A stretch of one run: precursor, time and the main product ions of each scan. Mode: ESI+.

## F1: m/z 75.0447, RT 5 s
<mz_values>55.2922 57.0342 58.0293 71.1120 71.5398 75.0446</mz_values>
<intensity_values>0.03 1.00 0.03 0.06 0.03 0.91</intensity_values>

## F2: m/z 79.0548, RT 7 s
<mz_values>50.0158 51.0237 52.0188 53.0393 58.7608 72.9736 72.9776 77.0391 79.0548</mz_values>
<intensity_values>0.01 0.06 0.01 0.30 0.01 0.01 0.01 0.10 1.00</intensity_values>

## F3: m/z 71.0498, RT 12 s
<mz_values>53.0030 53.0393 71.0497</mz_values>
<intensity_values>0.03 0.14 1.00</intensity_values>

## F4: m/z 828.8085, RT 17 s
<mz_values>80.9483 82.9454 96.9221 98.9192 112.8959 114.8929 191.0403 196.8656 198.8622 206.8937</mz_values>
<intensity_values>1.00 0.34 0.88 0.30 0.48 0.24 0.32 0.11 0.14 0.14</intensity_values>

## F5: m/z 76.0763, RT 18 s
<mz_values>58.0295 58.0659 59.0737 76.0762</mz_values>
<intensity_values>0.06 1.00 0.79 0.47</intensity_values>

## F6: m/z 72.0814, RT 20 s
<mz_values>53.0393 55.0186 55.0550 56.0502 57.0580 72.0814</mz_values>
<intensity_values>0.04 0.07 1.00 0.05 0.27 0.98</intensity_values>

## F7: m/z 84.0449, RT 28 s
<mz_values>56.0502 84.0448</mz_values>
<intensity_values>0.20 1.00</intensity_values>

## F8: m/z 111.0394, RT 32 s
<mz_values>55.0550 56.9655 57.9354 78.9992 83.0496 83.0608 87.0045 88.0047 97.0099 106.0150</mz_values>
<intensity_values>0.02 0.03 0.02 0.03 0.02 0.02 0.04 1.00 0.57 0.03</intensity_values>

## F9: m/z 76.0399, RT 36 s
<mz_values>58.0295 58.0659 70.7419 76.0399</mz_values>
<intensity_values>0.29 0.13 0.01 1.00</intensity_values>

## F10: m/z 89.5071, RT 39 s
<mz_values>55.9351 71.9298 72.0451 72.0814 72.9377 74.9980 77.9993 87.0045</mz_values>
<intensity_values>0.04 0.02 0.02 0.03 0.26 0.01 0.15 1.00</intensity_values>

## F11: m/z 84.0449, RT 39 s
<mz_values>56.0502 84.0449</mz_values>
<intensity_values>0.19 1.00</intensity_values>

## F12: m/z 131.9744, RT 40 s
<mz_values>69.0704 78.9977 80.9931 86.0969 90.0554 90.9037 97.0080 99.0036 108.9141 122.0194</mz_values>
<intensity_values>0.04 0.06 0.05 0.84 0.04 0.47 0.13 0.60 0.05 1.00</intensity_values>

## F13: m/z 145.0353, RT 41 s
<mz_values>60.9871 62.9297 71.0498 78.9976 84.9601 97.0080 99.0444 104.0088 121.9663 122.0194</mz_values>
<intensity_values>0.03 0.04 0.04 0.06 0.05 0.12 0.14 0.03 0.11 1.00</intensity_values>

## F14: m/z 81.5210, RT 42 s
<mz_values>53.0393 56.9655 79.0184 79.0548</mz_values>
<intensity_values>0.04 1.00 0.03 0.11</intensity_values>

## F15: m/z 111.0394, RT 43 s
<mz_values>56.9655 57.9355 60.0452 78.9993 83.0609 87.0044 88.0047 97.0099 98.9617 106.0152</mz_values>
<intensity_values>0.03 0.02 0.01 0.03 0.02 0.04 1.00 0.59 0.02 0.03</intensity_values>

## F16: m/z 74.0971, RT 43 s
<mz_values>56.0502 57.0342 57.0706 74.0970</mz_values>
<intensity_values>0.35 0.13 0.09 1.00</intensity_values>

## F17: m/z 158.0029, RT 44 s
<mz_values>54.9476 70.9424 78.9976 88.9528 97.0080 106.9922 111.9686 112.0759 125.0026 129.9790</mz_values>
<intensity_values>0.03 0.05 0.25 0.03 0.67 0.67 0.18 0.04 1.00 0.06</intensity_values>

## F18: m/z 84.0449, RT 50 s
<mz_values>56.0502 84.0449</mz_values>
<intensity_values>0.19 1.00</intensity_values>

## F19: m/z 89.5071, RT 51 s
<mz_values>55.9351 71.9299 72.0451 72.0814 72.9377 74.9981 77.9993 87.0045</mz_values>
<intensity_values>0.04 0.02 0.02 0.03 0.25 0.01 0.16 1.00</intensity_values>

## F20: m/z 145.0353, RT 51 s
<mz_values>60.9872 62.9298 71.0498 78.9976 84.9602 97.0080 99.0444 104.0089 121.9663 122.0194</mz_values>
<intensity_values>0.03 0.04 0.05 0.06 0.06 0.12 0.14 0.04 0.12 1.00</intensity_values>

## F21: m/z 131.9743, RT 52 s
<mz_values>60.9871 78.9976 80.9931 86.0969 90.9037 97.0080 99.0036 104.0089 108.9140 122.0194</mz_values>
<intensity_values>0.03 0.04 0.05 0.29 0.28 0.12 0.51 0.03 0.03 1.00</intensity_values>

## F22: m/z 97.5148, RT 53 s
<mz_values>56.9429 56.9655 69.0455 70.0657 70.9424 72.9377 74.9982 77.0016 86.0068 95.0120</mz_values>
<intensity_values>0.05 1.00 0.04 0.08 0.05 0.05 0.03 0.07 0.40 0.03</intensity_values>

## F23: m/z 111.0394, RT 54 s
<mz_values>56.9655 57.9355 78.9993 83.0496 83.0609 87.0045 88.0047 97.0099 98.9617 106.0152</mz_values>
<intensity_values>0.02 0.01 0.03 0.01 0.02 0.06 1.00 0.56 0.01 0.03</intensity_values>

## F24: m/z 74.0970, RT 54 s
<mz_values>56.0502 57.0342 57.0706 74.0970</mz_values>
<intensity_values>0.33 0.13 0.09 1.00</intensity_values>

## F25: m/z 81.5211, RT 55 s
<mz_values>53.0393 56.9655 70.0132 74.9761 79.0183 79.0548</mz_values>
<intensity_values>0.03 1.00 0.01 0.01 0.03 0.10</intensity_values>

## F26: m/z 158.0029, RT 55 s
<mz_values>54.9476 70.9424 78.9976 88.9528 97.0080 106.9922 111.9686 112.0760 125.0026 129.9789</mz_values>
<intensity_values>0.03 0.05 0.23 0.03 0.66 0.65 0.16 0.04 1.00 0.05</intensity_values>

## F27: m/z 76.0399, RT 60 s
<mz_values>58.0295 58.0658 70.5871 76.0399</mz_values>
<intensity_values>0.30 0.12 0.01 1.00</intensity_values>

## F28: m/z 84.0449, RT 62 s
<mz_values>56.0502 84.0449</mz_values>
<intensity_values>0.19 1.00</intensity_values>

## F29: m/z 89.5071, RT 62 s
<mz_values>55.9351 71.9299 72.0450 72.0813 72.9377 74.9981 77.9992 87.0045</mz_values>
<intensity_values>0.04 0.02 0.02 0.04 0.25 0.01 0.15 1.00</intensity_values>

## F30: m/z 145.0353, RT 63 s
<mz_values>60.9871 62.9298 71.0498 78.9976 84.9602 97.0080 99.0445 104.0091 121.9663 122.0194</mz_values>
<intensity_values>0.04 0.04 0.04 0.06 0.06 0.11 0.12 0.04 0.12 1.00</intensity_values>

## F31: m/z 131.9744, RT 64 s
<mz_values>60.9871 78.9975 80.9932 86.0969 90.9037 97.0080 99.0036 104.0089 107.9508 122.0194</mz_values>
<intensity_values>0.03 0.05 0.04 0.23 0.19 0.12 0.53 0.04 0.03 1.00</intensity_values>

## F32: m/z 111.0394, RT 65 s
<mz_values>56.9655 77.0133 78.9993 83.0497 83.0609 87.0045 88.0047 97.0099 98.9617 106.0152</mz_values>
<intensity_values>0.03 0.02 0.04 0.02 0.02 0.06 1.00 0.58 0.01 0.02</intensity_values>

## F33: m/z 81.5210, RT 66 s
<mz_values>53.0393 56.9655 79.0184 79.0548</mz_values>
<intensity_values>0.03 1.00 0.04 0.08</intensity_values>

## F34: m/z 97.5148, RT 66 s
<mz_values>56.9430 56.9655 69.0453 70.0657 70.9423 72.9378 74.9981 77.0018 86.0068 95.0120</mz_values>
<intensity_values>0.04 1.00 0.05 0.09 0.04 0.04 0.05 0.05 0.34 0.05</intensity_values>

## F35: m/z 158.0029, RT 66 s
<mz_values>54.9476 70.9424 78.9975 88.9527 97.0080 106.9922 111.9685 112.0758 125.0026 129.9789</mz_values>
<intensity_values>0.03 0.04 0.24 0.03 0.66 0.65 0.15 0.03 1.00 0.05</intensity_values>

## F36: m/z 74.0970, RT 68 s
<mz_values>56.0502 57.0342 57.0706 74.0970</mz_values>
<intensity_values>0.33 0.12 0.09 1.00</intensity_values>

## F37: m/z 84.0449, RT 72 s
<mz_values>56.0502 84.0449</mz_values>
<intensity_values>0.19 1.00</intensity_values>

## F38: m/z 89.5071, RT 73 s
<mz_values>55.9351 71.9299 72.0450 72.0813 72.9377 74.9982 77.9993 87.0045</mz_values>
<intensity_values>0.04 0.02 0.02 0.03 0.25 0.01 0.14 1.00</intensity_values>

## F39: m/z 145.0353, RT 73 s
<mz_values>60.9872 62.9297 71.0497 78.9976 84.9602 97.0080 99.0444 104.0087 121.9663 122.0194</mz_values>
<intensity_values>0.03 0.04 0.04 0.06 0.06 0.12 0.12 0.03 0.13 1.00</intensity_values>

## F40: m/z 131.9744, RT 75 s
<mz_values>60.9873 72.9303 78.9975 80.9931 86.0969 90.9036 97.0080 99.0036 104.0089 122.0194</mz_values>
<intensity_values>0.03 0.02 0.06 0.05 0.20 0.16 0.12 0.57 0.04 1.00</intensity_values>

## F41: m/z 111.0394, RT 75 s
<mz_values>56.9654 57.9355 78.9991 83.0496 83.0607 87.0046 88.0047 97.0099 98.9617 106.0151</mz_values>
<intensity_values>0.02 0.02 0.03 0.01 0.01 0.04 1.00 0.56 0.01 0.03</intensity_values>

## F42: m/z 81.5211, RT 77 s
<mz_values>53.0393 56.9655 70.0131 74.9760 79.0185 79.0548</mz_values>
<intensity_values>0.03 1.00 0.01 0.01 0.04 0.09</intensity_values>

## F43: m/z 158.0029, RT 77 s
<mz_values>70.9423 78.9976 88.9528 97.0080 106.9922 111.9686 112.0759 125.0026 129.9789 130.0077</mz_values>
<intensity_values>0.04 0.22 0.03 0.64 0.64 0.14 0.04 1.00 0.04 0.02</intensity_values>

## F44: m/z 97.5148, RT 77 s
<mz_values>55.0549 56.9429 56.9655 69.0454 70.0657 70.9424 72.9378 77.0016 86.0068 95.0120</mz_values>
<intensity_values>0.03 0.04 1.00 0.03 0.09 0.04 0.04 0.06 0.38 0.04</intensity_values>

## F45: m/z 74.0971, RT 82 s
<mz_values>56.0502 57.0342 57.0706 74.0970</mz_values>
<intensity_values>0.32 0.11 0.10 1.00</intensity_values>

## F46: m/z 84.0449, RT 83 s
<mz_values>56.0502 84.0449</mz_values>
<intensity_values>0.19 1.00</intensity_values>

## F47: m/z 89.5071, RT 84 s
<mz_values>55.9351 71.9299 72.0449 72.0814 72.9377 74.9982 77.9993 87.0045</mz_values>
<intensity_values>0.05 0.02 0.02 0.03 0.25 0.02 0.15 1.00</intensity_values>

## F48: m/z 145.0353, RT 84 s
<mz_values>62.9297 71.0497 78.9976 84.9601 97.0080 99.0444 104.0090 121.9664 122.0194 145.0354</mz_values>
<intensity_values>0.04 0.04 0.06 0.05 0.11 0.10 0.03 0.11 1.00 0.03</intensity_values>

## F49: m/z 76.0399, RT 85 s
<mz_values>58.0295 58.0658 76.0399</mz_values>
<intensity_values>0.32 0.15 1.00</intensity_values>

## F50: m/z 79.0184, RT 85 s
<mz_values>56.9655 58.5054 63.9985 67.5106 71.0400 71.0434 76.5157 79.0182 79.0221</mz_values>
<intensity_values>1.00 0.06 0.04 0.16 0.01 0.01 0.11 0.03 0.08</intensity_values>

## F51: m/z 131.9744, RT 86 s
<mz_values>60.9872 78.9976 80.9933 86.0969 90.9036 97.0081 99.0037 104.0088 107.9506 122.0194</mz_values>
<intensity_values>0.03 0.06 0.05 0.19 0.15 0.13 0.56 0.03 0.02 1.00</intensity_values>

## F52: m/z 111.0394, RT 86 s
<mz_values>55.0550 56.9655 57.9355 77.0134 78.9993 83.0608 87.0045 88.0047 97.0099 106.0153</mz_values>
<intensity_values>0.02 0.03 0.02 0.02 0.04 0.02 0.05 1.00 0.56 0.04</intensity_values>

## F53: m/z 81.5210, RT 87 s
<mz_values>53.0394 56.9655 70.0131 79.0184 79.0548</mz_values>
<intensity_values>0.02 1.00 0.01 0.03 0.09</intensity_values>

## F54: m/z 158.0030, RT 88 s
<mz_values>70.9424 78.9976 88.9528 97.0080 106.9922 111.9686 112.0759 125.0026 129.9789 130.0080</mz_values>
<intensity_values>0.04 0.25 0.03 0.67 0.65 0.12 0.04 1.00 0.04 0.03</intensity_values>

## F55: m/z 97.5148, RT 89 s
<mz_values>56.9430 56.9655 69.0454 70.0658 70.9424 72.9377 74.9983 77.0016 86.0068 95.0119</mz_values>
<intensity_values>0.03 1.00 0.04 0.08 0.04 0.03 0.03 0.05 0.32 0.04</intensity_values>

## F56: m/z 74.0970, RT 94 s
<mz_values>56.0502 57.0342 57.0706 74.0970</mz_values>
<intensity_values>0.31 0.11 0.10 1.00</intensity_values>

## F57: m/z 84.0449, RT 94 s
<mz_values>56.0502 72.0286 84.0449</mz_values>
<intensity_values>0.18 0.01 1.00</intensity_values>

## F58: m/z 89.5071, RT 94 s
<mz_values>55.9351 71.9299 72.0450 72.0814 72.9377 74.9983 77.9993 87.0045</mz_values>
<intensity_values>0.04 0.02 0.02 0.03 0.24 0.01 0.13 1.00</intensity_values>

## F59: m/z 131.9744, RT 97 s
<mz_values>60.9871 78.9976 80.9932 86.0969 90.9036 97.0080 99.0036 104.0087 108.9510 122.0193</mz_values>
<intensity_values>0.03 0.06 0.05 0.18 0.13 0.12 0.52 0.03 0.02 1.00</intensity_values>

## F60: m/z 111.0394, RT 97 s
<mz_values>56.9654 60.0452 77.0134 78.9994 83.0608 87.0044 88.0047 96.0097 97.0099 106.0150</mz_values>
<intensity_values>0.03 0.01 0.02 0.02 0.02 0.06 1.00 0.02 0.56 0.04</intensity_values>

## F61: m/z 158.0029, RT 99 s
<mz_values>70.9424 78.9976 97.0080 106.9922 111.9686 112.0759 125.0026 129.9789 130.0081 158.0034</mz_values>
<intensity_values>0.03 0.24 0.65 0.62 0.12 0.04 1.00 0.04 0.03 0.02</intensity_values>

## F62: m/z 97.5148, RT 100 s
<mz_values>55.0550 56.9655 69.0454 70.0658 70.9424 72.9377 74.9983 77.0015 86.0068 95.0120</mz_values>
<intensity_values>0.03 1.00 0.04 0.10 0.04 0.03 0.03 0.04 0.33 0.03</intensity_values>

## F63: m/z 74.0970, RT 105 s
<mz_values>56.0502 57.0342 57.0706 74.0970</mz_values>
<intensity_values>0.30 0.11 0.10 1.00</intensity_values>

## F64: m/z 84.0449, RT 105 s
<mz_values>56.0502 84.0449</mz_values>
<intensity_values>0.19 1.00</intensity_values>

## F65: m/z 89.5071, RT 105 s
<mz_values>55.9351 71.9299 72.0450 72.0813 72.9377 74.9982 77.9993 87.0045</mz_values>
<intensity_values>0.04 0.02 0.03 0.04 0.25 0.01 0.15 1.00</intensity_values>

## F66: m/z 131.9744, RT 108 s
<mz_values>60.9872 78.9976 80.9931 86.0969 87.0444 90.9036 97.0080 99.0036 104.0090 122.0194</mz_values>
<intensity_values>0.03 0.05 0.05 0.18 0.02 0.12 0.14 0.59 0.04 1.00</intensity_values>

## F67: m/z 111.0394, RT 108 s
<mz_values>55.0550 56.9655 57.9354 78.9992 83.0496 83.0607 87.0045 88.0047 97.0099 106.0152</mz_values>
<intensity_values>0.02 0.03 0.02 0.04 0.02 0.02 0.06 1.00 0.57 0.04</intensity_values>

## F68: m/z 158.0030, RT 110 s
<mz_values>70.9424 74.0243 78.9976 97.0080 106.9922 111.9686 112.0759 125.0026 129.9788 130.0080</mz_values>
<intensity_values>0.03 0.02 0.23 0.64 0.62 0.11 0.03 1.00 0.04 0.03</intensity_values>

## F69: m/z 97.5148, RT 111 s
<mz_values>56.9429 56.9655 69.0454 70.0657 70.9424 72.9377 74.9982 77.0017 86.0068 95.0121</mz_values>
<intensity_values>0.02 1.00 0.04 0.07 0.03 0.03 0.02 0.03 0.26 0.04</intensity_values>

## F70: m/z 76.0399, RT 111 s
<mz_values>58.0295 58.0659 70.3703 76.0399</mz_values>
<intensity_values>0.31 0.14 0.01 1.00</intensity_values>

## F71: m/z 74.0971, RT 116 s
<mz_values>56.0502 57.0342 57.0706 74.0970</mz_values>
<intensity_values>0.31 0.12 0.11 1.00</intensity_values>

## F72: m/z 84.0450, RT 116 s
<mz_values>56.0502 84.0449</mz_values>
<intensity_values>0.19 1.00</intensity_values>

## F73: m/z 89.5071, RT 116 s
<mz_values>55.9351 71.9299 72.0450 72.0814 72.9377 74.9982 77.9993 87.0045</mz_values>
<intensity_values>0.04 0.02 0.03 0.04 0.24 0.01 0.15 1.00</intensity_values>

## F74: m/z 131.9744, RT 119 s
<mz_values>60.9871 78.9976 80.9931 86.0969 90.9037 97.0080 99.0036 104.0088 107.9508 122.0194</mz_values>
<intensity_values>0.03 0.06 0.05 0.19 0.11 0.13 0.58 0.04 0.02 1.00</intensity_values>

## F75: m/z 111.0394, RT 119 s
<mz_values>55.0549 56.9655 57.9354 77.0134 78.9993 83.0610 87.0046 88.0047 97.0099 106.0153</mz_values>
<intensity_values>0.02 0.03 0.02 0.02 0.03 0.02 0.05 1.00 0.57 0.03</intensity_values>

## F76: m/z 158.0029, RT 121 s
<mz_values>70.9424 74.0243 78.9976 97.0080 106.9922 111.9686 112.0761 125.0026 129.9790 158.0033</mz_values>
<intensity_values>0.03 0.02 0.25 0.64 0.67 0.09 0.03 1.00 0.03 0.02</intensity_values>

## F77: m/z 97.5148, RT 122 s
<mz_values>55.0550 56.9429 56.9655 69.0452 70.0657 70.9423 72.9377 74.9983 77.0017 86.0068</mz_values>
<intensity_values>0.02 0.03 1.00 0.04 0.07 0.03 0.03 0.02 0.04 0.23</intensity_values>

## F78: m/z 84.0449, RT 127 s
<mz_values>56.0502 84.0449</mz_values>
<intensity_values>0.19 1.00</intensity_values>

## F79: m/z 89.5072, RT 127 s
<mz_values>55.9351 71.9300 72.0449 72.0814 72.9377 74.9980 77.9993 87.0045</mz_values>
<intensity_values>0.04 0.02 0.04 0.06 0.26 0.01 0.14 1.00</intensity_values>

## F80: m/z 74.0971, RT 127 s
<mz_values>56.0502 57.0342 57.0706 74.0970</mz_values>
<intensity_values>0.30 0.11 0.11 1.00</intensity_values>

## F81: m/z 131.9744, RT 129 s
<mz_values>60.9872 78.9976 80.9932 86.0970 87.0445 90.9038 97.0080 99.0037 104.0089 122.0194</mz_values>
<intensity_values>0.03 0.05 0.05 0.17 0.02 0.07 0.14 0.55 0.04 1.00</intensity_values>

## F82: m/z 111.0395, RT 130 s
<mz_values>55.0550 56.9656 77.0134 78.9995 83.0497 83.0608 87.0046 88.0047 97.0099 106.0152</mz_values>
<intensity_values>0.02 0.04 0.03 0.03 0.02 0.02 0.03 1.00 0.55 0.03</intensity_values>

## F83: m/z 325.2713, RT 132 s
<mz_values>71.9570 244.0696 261.9026 301.8959 304.0873 319.8990 325.2712</mz_values>
<intensity_values>0.02 0.02 0.06 0.13 0.02 0.03 1.00</intensity_values>

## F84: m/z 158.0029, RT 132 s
<mz_values>74.0242 78.9975 97.0079 106.9922 111.9686 112.0759 125.0026 130.0078 148.0184 158.0032</mz_values>
<intensity_values>0.02 0.22 0.64 0.61 0.05 0.03 1.00 0.02 0.03 0.02</intensity_values>

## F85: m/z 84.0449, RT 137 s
<mz_values>56.0502 84.0449</mz_values>
<intensity_values>0.19 1.00</intensity_values>

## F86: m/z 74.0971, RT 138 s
<mz_values>56.0502 57.0342 57.0706 74.0970</mz_values>
<intensity_values>0.30 0.10 0.11 1.00</intensity_values>

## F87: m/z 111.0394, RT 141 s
<mz_values>55.0550 56.9655 57.9354 77.0132 78.9994 83.0608 87.0045 88.0047 97.0099 106.0150</mz_values>
<intensity_values>0.01 0.04 0.02 0.02 0.03 0.03 0.04 1.00 0.57 0.03</intensity_values>

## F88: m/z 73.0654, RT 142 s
<mz_values>53.0030 55.0549 71.0296 73.0654</mz_values>
<intensity_values>0.02 0.06 0.01 1.00</intensity_values>

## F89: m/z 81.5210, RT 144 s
<mz_values>53.0393 56.9655 70.0133 79.0184 79.0548</mz_values>
<intensity_values>0.02 1.00 0.02 0.03 0.09</intensity_values>

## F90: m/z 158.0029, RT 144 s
<mz_values>78.9975 97.0080 106.9922 111.9685 112.0759 113.0600 125.0026 130.0080 148.0183 158.0031</mz_values>
<intensity_values>0.24 0.62 0.63 0.02 0.04 0.02 1.00 0.03 0.03 0.02</intensity_values>

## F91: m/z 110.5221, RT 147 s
<mz_values>56.9655 72.9376 77.9993 78.9994 87.0045 88.0046 90.9482 96.0096 97.0098 106.0151</mz_values>
<intensity_values>0.03 0.05 0.10 0.03 0.94 1.00 0.04 0.10 0.56 0.02</intensity_values>

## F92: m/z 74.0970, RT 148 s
<mz_values>56.0502 57.0342 57.0706 74.0970</mz_values>
<intensity_values>0.28 0.09 0.11 1.00</intensity_values>

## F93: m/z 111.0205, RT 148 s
<mz_values>56.9655 60.0451 77.0133 78.9995 83.0607 87.0046 88.0047 97.0099 106.0149</mz_values>
<intensity_values>0.04 0.01 0.02 0.03 0.02 0.03 1.00 0.59 0.05</intensity_values>

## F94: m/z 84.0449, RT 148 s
<mz_values>56.0502 84.0449</mz_values>
<intensity_values>0.19 1.00</intensity_values>

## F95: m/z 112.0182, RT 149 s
<mz_values>70.0657 70.9424 70.9585 77.0133 84.0812 88.0047 88.9528 89.0024 98.0076 107.0126</mz_values>
<intensity_values>0.05 0.13 0.05 0.05 0.07 0.06 0.06 1.00 0.64 0.05</intensity_values>

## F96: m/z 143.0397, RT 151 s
<mz_values>60.9871 69.0341 72.9376 78.9976 97.0080 97.0286 102.0133 120.0237 125.0233 138.0342</mz_values>
<intensity_values>0.05 0.07 0.04 0.12 0.30 0.05 0.09 1.00 0.05 0.08</intensity_values>

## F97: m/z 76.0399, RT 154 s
<mz_values>58.0294 58.0658 71.0525 76.0398</mz_values>
<intensity_values>0.30 0.15 0.01 1.00</intensity_values>

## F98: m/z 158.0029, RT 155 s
<mz_values>74.0242 78.9975 97.0080 106.9922 112.0760 120.0238 125.0026 130.0079 148.0182 158.0032</mz_values>
<intensity_values>0.02 0.23 0.64 0.64 0.03 0.02 1.00 0.03 0.04 0.03</intensity_values>

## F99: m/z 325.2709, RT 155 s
<mz_values>53.0657 72.9743 87.0448 94.0263 261.9015 301.8972 305.8829 325.2712</mz_values>
<intensity_values>0.02 0.03 0.03 0.02 0.03 0.12 0.02 1.00</intensity_values>

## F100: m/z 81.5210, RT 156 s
<mz_values>53.0395 56.9655 79.0183 79.0548</mz_values>
<intensity_values>0.04 1.00 0.04 0.12</intensity_values>

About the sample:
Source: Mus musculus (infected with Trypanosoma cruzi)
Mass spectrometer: Q Exactive
Preparation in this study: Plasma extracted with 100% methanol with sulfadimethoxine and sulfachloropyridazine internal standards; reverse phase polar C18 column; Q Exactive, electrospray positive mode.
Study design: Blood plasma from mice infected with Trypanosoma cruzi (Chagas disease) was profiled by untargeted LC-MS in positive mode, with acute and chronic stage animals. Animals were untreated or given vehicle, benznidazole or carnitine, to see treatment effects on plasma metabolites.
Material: blood plasma
Extract: methanol (100%)
Treatment: carnitine
Method: polar C18, positive mode, Q Exactive
Latitude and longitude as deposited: 35.19 N, 97.44 W
Health: chronic Chagas disease
Title: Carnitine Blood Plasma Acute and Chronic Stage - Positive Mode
